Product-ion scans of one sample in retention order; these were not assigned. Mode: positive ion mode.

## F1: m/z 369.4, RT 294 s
strong [>10%]: 171.1,269.2,301.2,309.2,310.2,369.2 | weak [<10%]: 89.2,123.1,220.9,282.1,321.6,327.2,367.2,369.4

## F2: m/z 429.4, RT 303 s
strong [>10%]: 226.9,429.2 | weak [<10%]: 135.1,140.1,180.6,207.1,239.1,263.1,288.9,302.1,379.7,389.2,393.0,406.9

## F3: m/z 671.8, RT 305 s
strong [>10%]: 671.5 | weak [<10%]: 141.0,175.1,214.0,219.4,270.0,273.1,283.2,286.1,327.2,362.9,409.3,509.5,668.0

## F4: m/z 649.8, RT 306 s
strong [>10%]: 415.4,433.4,451.4,469.5,487.5,488.5 | weak [<10%]: 125.1,226.9,389.4,407.4,434.4,452.4,470.5,489.5

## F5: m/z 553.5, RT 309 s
strong [>10%]: 553.3 | weak [<10%]: 226.9,362.9,367.3,418.9,419.2,420.2,492.2,504.1,513.0,551.3,551.4,553.1,553.4

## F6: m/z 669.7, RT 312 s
strong [>10%]: 669.5 | weak [<10%]: 227.0,249.2,318.5,339.2,357.2,441.2,507.1,507.4,667.5,667.6,669.4,669.6,669.8

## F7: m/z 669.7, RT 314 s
strong [>10%]: 669.5 | weak [<10%]: 226.9,235.1,260.9,263.9,265.9,317.9,422.2,447.9,507.4,616.3,667.4,669.4,669.4

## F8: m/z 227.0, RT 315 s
strong [>10%]: 84.8,91.0,113.0,115.0,127.1,140.1,144.0,145.9,154.1,159.0,176.2,184.1,195.2,204.6

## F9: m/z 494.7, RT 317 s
strong [>10%]: 227.0,288.9,362.9,494.6 | weak [<10%]: 105.6,177.1,220.9,333.3,343.2,357.1,424.9,425.0,453.3,492.3

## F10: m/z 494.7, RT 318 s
strong [>10%]: 226.9,288.9,492.8,494.6 | weak [<10%]: 159.0,220.9,241.0,355.1,417.8,424.9,445.2,460.3,477.8,488.5

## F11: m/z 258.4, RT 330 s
strong [>10%]: 256.3,256.3,258.3 | weak [<10%]: 90.4,168.0,186.0,214.9,218.8,219.1,224.1,225.0,237.1,240.1,256.3

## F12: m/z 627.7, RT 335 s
strong [>10%]: 627.5 | weak [<10%]: 228.4,288.9,313.2,352.9,353.1,391.2,420.2,424.9,492.9,543.8,561.1,583.5,598.9

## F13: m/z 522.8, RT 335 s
strong [>10%]: 522.6 | weak [<10%]: 188.3,214.6,334.1,437.8,441.2,451.3,480.2,520.4,521.0,521.3

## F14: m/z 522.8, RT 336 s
strong [>10%]: 522.6 | weak [<10%]: 193.2,252.9,307.2,365.1,401.0,474.9,485.1,516.1,520.0,520.3,520.3,520.6,522.7

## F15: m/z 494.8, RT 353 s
strong [>10%]: 226.9,288.9,494.6 | weak [<10%]: 159.0,169.2,200.9,220.9,262.9,330.0,350.9,385.2,412.2,451.2,479.3

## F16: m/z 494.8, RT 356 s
strong [>10%]: 227.0,242.3,494.6 | weak [<10%]: 84.5,157.0,227.0,238.9,270.3,288.9,371.2,430.9,485.3,486.1,494.5

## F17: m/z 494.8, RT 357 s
strong [>10%]: 226.9,288.9,494.6 | weak [<10%]: 215.2,243.6,261.1,261.3,289.9,334.4,461.1,485.3,492.5,493.0,494.7

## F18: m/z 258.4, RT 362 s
strong [>10%]: 258.3 | weak [<10%]: 93.1,113.1,123.1,129.0,135.2,152.1,180.0,184.9,185.9,198.1,233.9,256.3,258.1

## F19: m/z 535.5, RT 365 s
strong [>10%]: 435.3,535.3 | weak [<10%]: 306.6,391.4,420.8,430.2,447.2,456.7,503.9,505.9,507.3,508.3,532.8,533.3

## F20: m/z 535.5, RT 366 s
strong [>10%]: 162.9,434.2,447.2,507.3,508.3,533.5,535.2,535.3 | weak [<10%]: 223.7,362.9,436.3,449.8,487.1,535.4

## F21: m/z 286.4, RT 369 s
strong [>10%]: 284.3,286.3 | weak [<10%]: 102.1,104.6,175.1,190.0,212.0,220.1,220.8,220.9,229.1,245.1,268.3,282.3

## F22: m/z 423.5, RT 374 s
strong [>10%]: 288.9,423.3 | weak [<10%]: 79.3,146.7,159.0,215.1,217.0,290.5,340.2,367.3,385.0,423.2,423.2,423.6

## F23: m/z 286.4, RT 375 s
strong [>10%]: 284.3,286.3 | weak [<10%]: 100.1,113.1,132.1,141.2,146.1,185.1,197.2,216.9,218.1,259.1,277.1,284.3

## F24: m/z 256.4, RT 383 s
strong [>10%]: 256.3 | weak [<10%]: 95.1,180.9,186.3,196.8,199.0,204.5,207.2,224.3,225.4,233.1,236.1,238.3,239.7

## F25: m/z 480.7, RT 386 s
strong [>10%]: 172.1,227.0,269.1,362.9,480.5 | weak [<10%]: 151.1,184.9,312.2,381.3,397.0,435.3,438.5,439.3,450.3

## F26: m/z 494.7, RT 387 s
strong [>10%]: 227.0,494.6 | weak [<10%]: 148.0,233.9,263.1,288.9,345.2,356.9,362.9,381.3,418.9,423.3,463.3,493.2

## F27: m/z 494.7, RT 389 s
strong [>10%]: 226.9,494.6 | weak [<10%]: 124.5,159.0,219.2,224.3,270.3,294.9,362.9,371.2,400.9,485.8,494.6,494.8

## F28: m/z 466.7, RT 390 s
strong [>10%]: 466.3,466.5 | weak [<10%]: 159.0,210.0,240.1,300.9,330.9,401.3,402.8,427.2,446.3,460.2,464.2,466.8

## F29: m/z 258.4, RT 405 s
strong [>10%]: 256.3,256.3,258.3 | weak [<10%]: 83.1,87.1,99.6,107.0,108.0,133.1,187.1,200.2,229.2,240.3,248.5

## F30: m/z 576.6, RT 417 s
strong [>10%]: 226.9,576.4,576.9 | weak [<10%]: 135.1,155.1,195.1,289.9,297.9,411.3,442.9,450.8,565.9,573.4,573.9

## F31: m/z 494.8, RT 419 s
strong [>10%]: 226.9,494.6 | weak [<10%]: 81.4,89.0,159.0,242.3,288.9,289.9,362.9,373.2,427.3,492.5,493.2,495.0

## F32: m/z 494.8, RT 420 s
strong [>10%]: 226.9,494.6 | weak [<10%]: 220.9,270.3,288.9,362.9,383.2,430.9,460.3,464.3,492.3,492.5,494.6,494.7

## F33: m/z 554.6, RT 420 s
strong [>10%]: 159.0,227.0,404.9,420.9,552.6,552.8,554.4,554.9 | weak [<10%]: 218.9,352.9,420.8,463.7,535.6,543.4

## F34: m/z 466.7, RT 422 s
strong [>10%]: 466.3,466.5 | weak [<10%]: 169.4,177.0,185.9,227.0,228.2,249.2,329.2,335.1,341.1,397.2,411.3,430.9

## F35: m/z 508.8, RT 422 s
strong [>10%]: 75.0,142.1,306.9,314.2,349.4,371.2,374.9,441.9,508.6,508.6 | weak [<10%]: 217.9,256.3,270.2,284.3

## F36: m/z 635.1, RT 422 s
strong [>10%]: 159.0,227.0,362.9,430.9,598.9,633.4 | weak [<10%]: 361.3,364.9,432.9,498.9,521.8,565.3,598.3,612.7

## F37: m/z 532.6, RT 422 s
strong [>10%]: 226.9,380.8,474.8,509.7,530.4,530.5,532.4,532.6,532.9 | weak [<10%]: 184.9,465.2,496.3,527.1,529.3

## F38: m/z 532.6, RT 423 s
strong [>10%]: 159.0,163.1,177.1,227.0,298.2,346.1,395.2,465.2,521.4,521.9,529.4,530.5,532.4,532.9

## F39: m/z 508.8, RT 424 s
strong [>10%]: 256.3,371.2,508.5,508.6 | weak [<10%]: 159.0,176.0,226.9,243.3,284.3,317.2,325.7,463.8,494.7,506.6

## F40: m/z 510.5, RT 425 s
strong [>10%]: 256.3,309.9,371.2,499.4,508.5,508.6,510.3,510.4,510.6,510.6,510.7,510.8 | weak [<10%]: 308.9,395.9

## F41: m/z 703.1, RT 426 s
strong [>10%]: 159.0,161.2,226.9,229.0,294.9,329.3,342.2,362.9,430.9,498.9,566.9,634.9,700.5,703.5

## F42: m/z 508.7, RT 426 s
strong [>10%]: 154.2,284.3,371.2,508.5,508.6 | weak [<10%]: 201.0,206.7,257.3,285.2,336.7,464.5,475.3,505.4,508.5

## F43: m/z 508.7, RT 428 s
strong [>10%]: 159.0,508.5 | weak [<10%]: 78.4,91.0,120.0,151.1,226.9,257.8,326.3,371.2,372.2,388.0,396.9,506.4

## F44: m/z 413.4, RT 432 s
strong [>10%]: 371.2,410.5,413.3 | weak [<10%]: 141.1,189.0,265.2,285.2,293.5,301.1,394.8,411.1,411.3,411.5,411.5

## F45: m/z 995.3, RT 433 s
strong [>10%]: 226.9,228.0,522.6,523.6,524.6 | weak [<10%]: 159.0,320.9,404.9,445.2,511.3,652.8,734.2,747.8,923.4

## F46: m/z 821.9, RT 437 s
strong [>10%]: 227.0,362.9,821.6 | weak [<10%]: 60.4,159.0,298.9,321.8,332.2,411.4,413.9,551.4,564.9,735.0,818.0

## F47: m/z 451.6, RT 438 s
strong [>10%]: 122.0,220.9,311.1,413.3,449.2,449.3,451.4 | weak [<10%]: 70.0,159.0,265.2,317.2,384.3,393.2,403.2

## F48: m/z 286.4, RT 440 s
strong [>10%]: 148.0,284.3,286.3 | weak [<10%]: 71.6,85.4,192.9,201.0,218.9,241.2,260.3,269.3,270.3,284.3

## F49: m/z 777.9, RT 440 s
strong [>10%]: 227.0,306.3,362.9,440.2,465.2,505.9,575.1,774.9,775.9,777.6 | weak [<10%]: 332.0,386.2,388.9,566.9

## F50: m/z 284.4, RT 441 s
strong [>10%]: 284.3 | weak [<10%]: 93.1,113.9,116.0,117.0,167.0,191.1,200.2,208.9,223.0,238.9,242.1,268.3,284.1

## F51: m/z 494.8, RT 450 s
strong [>10%]: 148.9,226.9,288.9,494.6 | weak [<10%]: 57.1,141.1,159.0,220.1,220.9,294.9,352.8,362.9,380.8,382.3

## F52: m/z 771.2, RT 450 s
strong [>10%]: 159.0,227.0,362.9,430.9,498.9,566.9,634.9,702.9 | weak [<10%]: 126.7,134.2,227.0,371.2,723.3,767.5

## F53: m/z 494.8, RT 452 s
strong [>10%]: 159.0,226.9,492.6,494.6 | weak [<10%]: 89.8,91.0,129.0,243.3,252.9,277.0,294.9,352.9,362.9,494.7

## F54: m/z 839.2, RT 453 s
strong [>10%]: 159.0,227.0,294.9,362.9,420.9,430.9,431.9,498.9,566.9,702.9,704.9,770.9,771.8,838.8

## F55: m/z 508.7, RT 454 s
strong [>10%]: 508.5 | weak [<10%]: 227.0,229.9,242.3,256.3,257.3,270.3,284.3,306.9,371.2,413.3,417.8,439.1,506.4

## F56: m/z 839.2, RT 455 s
strong [>10%]: 227.0,362.9,430.9,566.9,634.9,702.9,837.6,838.8 | weak [<10%]: 159.0,305.2,431.9,608.9,766.3,770.9

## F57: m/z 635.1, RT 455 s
strong [>10%]: 81.7,159.0,227.0,362.9,363.9,430.9,431.9,432.9,498.9,499.9,566.9,631.4,633.4,635.4

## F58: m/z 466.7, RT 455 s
strong [>10%]: 466.3,466.5,466.8 | weak [<10%]: 159.0,184.9,199.7,226.9,235.1,243.3,266.0,270.3,301.2,336.9,396.9

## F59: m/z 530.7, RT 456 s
strong [>10%]: 159.0,226.9,530.5 | weak [<10%]: 82.6,228.0,298.9,344.0,362.9,363.9,430.9,528.6,530.4,530.5,530.6

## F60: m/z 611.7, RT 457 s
strong [>10%]: 227.0,503.0,577.4,608.7,608.9,611.4,611.9 | weak [<10%]: 199.2,242.9,270.2,295.0,444.9,532.5,576.4

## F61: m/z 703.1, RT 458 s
strong [>10%]: 159.0,226.9,294.9,362.9,430.9,432.9,498.9,566.9 | weak [<10%]: 229.0,500.2,567.9,634.9,700.0,701.6

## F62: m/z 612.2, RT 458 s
strong [>10%]: 227.0,299.1,576.9,576.9,582.4,582.4,608.7,611.9,612.4,612.5 | weak [<10%]: 200.9,456.8,571.0,582.9

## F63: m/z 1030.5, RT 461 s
strong [>10%]: 226.9,522.6,523.6,524.6 | weak [<10%]: 287.0,294.9,362.9,362.9,421.0,430.9,442.9,473.1,902.8,1026.8

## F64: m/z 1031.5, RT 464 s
strong [>10%]: 151.7,226.9,362.9,413.6,430.9,488.8,522.6,523.6,524.6,548.4,758.6,838.8,947.7 | weak [<10%]: 352.9

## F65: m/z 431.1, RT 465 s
strong [>10%]: 159.0,184.9,226.9,320.9 | weak [<10%]: 91.0,143.9,154.3,182.9,225.6,228.0,275.2,428.2,428.3,431.3

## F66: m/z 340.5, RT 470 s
strong [>10%]: 338.3,340.2,340.4 | weak [<10%]: 109.1,200.9,203.0,205.1,239.2,253.1,263.1,273.2,298.3,317.1,321.3

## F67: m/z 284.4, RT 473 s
strong [>10%]: 284.3 | weak [<10%]: 104.2,121.0,135.0,141.2,151.1,176.1,209.5,209.9,242.3,250.7,266.8,282.3,284.3

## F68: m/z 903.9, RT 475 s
strong [>10%]: 159.0,227.0,294.9,362.9,430.9,498.9,634.9,702.9,903.6 | weak [<10%]: 291.9,310.9,770.8,838.9,885.6

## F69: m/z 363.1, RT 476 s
strong [>10%]: 159.0,227.0,228.0 | weak [<10%]: 69.2,127.8,158.6,229.0,241.6,252.9,361.2,361.2,363.2,363.2,363.3

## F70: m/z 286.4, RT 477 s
strong [>10%]: 284.3,286.3 | weak [<10%]: 119.1,164.6,174.8,185.1,189.0,189.7,203.0,217.1,230.9,243.9,266.2,269.0

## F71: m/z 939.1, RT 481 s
strong [>10%]: 159.0,227.0,294.9,362.9,399.2,430.9,566.9,634.9,770.8 | weak [<10%]: 195.1,522.7,771.5,799.8,805.2

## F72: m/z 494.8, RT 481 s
strong [>10%]: 227.0,494.6 | weak [<10%]: 111.1,159.0,251.2,294.9,357.1,362.9,363.0,430.9,452.5,453.5,492.6,494.6

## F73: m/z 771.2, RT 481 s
strong [>10%]: 159.0,227.0,228.0,362.9,430.9,498.9,566.9,634.9,771.5 | weak [<10%]: 294.9,431.0,702.9,702.9,767.5

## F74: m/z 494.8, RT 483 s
strong [>10%]: 227.0,494.6 | weak [<10%]: 159.0,242.3,254.2,271.3,294.9,347.6,362.9,388.7,425.1,430.9,452.5,492.6

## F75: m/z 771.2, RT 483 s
strong [>10%]: 159.0,227.0,248.0,362.9,430.9,498.9,566.9,634.9,767.6,771.5 | weak [<10%]: 363.9,389.9,421.4,767.5

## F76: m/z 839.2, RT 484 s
strong [>10%]: 159.0,227.0,228.0,362.9,430.9,498.9,566.9,567.9,634.9,702.9,770.9,837.6,839.6 | weak [<10%]: 431.9

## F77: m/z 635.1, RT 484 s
strong [>10%]: 159.0,227.0,229.0,362.9,430.9,498.9,499.9,523.4,631.5,632.4,633.4,633.4,633.5,635.4

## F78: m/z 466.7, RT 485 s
strong [>10%]: 466.3,466.5,466.8 | weak [<10%]: 87.8,159.0,242.3,269.3,270.3,291.2,340.2,351.2,354.8,362.9,419.3

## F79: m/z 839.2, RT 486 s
strong [>10%]: 159.0,227.0,227.0,363.0,431.0,499.0,567.0,568.0,635.0,703.0,839.0 | weak [<10%]: 295.0,296.0,312.0

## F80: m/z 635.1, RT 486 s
strong [>10%]: 159.0,227.0,282.3,363.0,364.0,431.0,567.0,567.0,633.6,634.7 | weak [<10%]: 228.0,268.3,565.2,633.0

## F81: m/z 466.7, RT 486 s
strong [>10%]: 227.0,466.4,466.6 | weak [<10%]: 156.6,242.3,295.0,313.3,353.4,400.2,401.2,419.1,464.3,466.4,466.9

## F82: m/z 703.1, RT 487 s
strong [>10%]: 159.0,227.0,295.0,363.0,431.1,432.1,499.1,567.1,635.1 | weak [<10%]: 129.0,150.1,285.8,312.3,698.7

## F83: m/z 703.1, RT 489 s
strong [>10%]: 159.0,227.0,363.0,431.1,432.1,499.1 | weak [<10%]: 81.2,135.8,151.6,363.1,477.1,567.1,693.3,701.6

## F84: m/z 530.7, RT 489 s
strong [>10%]: 159.0,227.0,530.7 | weak [<10%]: 295.0,328.0,335.3,353.2,363.0,431.1,453.8,457.6,464.0,497.5,528.7

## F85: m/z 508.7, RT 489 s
strong [>10%]: 508.7,508.7 | weak [<10%]: 256.3,259.4,270.4,284.4,307.0,327.4,371.3,439.3,439.3,459.9,491.6,506.7

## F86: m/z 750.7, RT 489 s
strong [>10%]: 159.0,227.0,389.0,413.1,448.0,683.7,693.6,695.6,709.6,710.6,711.6,712.6,713.6,750.8

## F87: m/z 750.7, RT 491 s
strong [>10%]: 227.0,228.0,363.1,431.1,433.8,457.0,695.6,709.6,710.6,711.6,712.6,748.1,750.9 | weak [<10%]: 751.0

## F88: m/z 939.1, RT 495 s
strong [>10%]: 190.9,227.0,285.1,295.0,327.0,363.0,431.1,492.7,522.8,565.3,567.1,635.1,667.0,771.1

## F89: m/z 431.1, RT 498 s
strong [>10%]: 159.0,227.0,431.4 | weak [<10%]: 67.1,135.4,167.0,191.1,191.2,251.0,325.2,363.1,428.5,429.4,430.9

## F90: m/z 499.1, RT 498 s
strong [>10%]: 159.0,227.0,363.0,496.7 | weak [<10%]: 84.5,98.9,163.0,295.0,389.0,431.1,452.6,495.5,495.7,496.0

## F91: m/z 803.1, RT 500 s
strong [>10%]: 159.0,217.0,227.0,228.0,245.2,299.0,337.0,363.1,431.1,499.1,567.1,635.1 | weak [<10%]: 201.0,321.0

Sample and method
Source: Cyanobacteria
Acquired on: maXis
Preparation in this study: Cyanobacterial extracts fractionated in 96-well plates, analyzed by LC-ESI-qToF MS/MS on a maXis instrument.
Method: LC-ESI-qToF MS/MS, maXis
Dataset: Cyanobacteria
Accession: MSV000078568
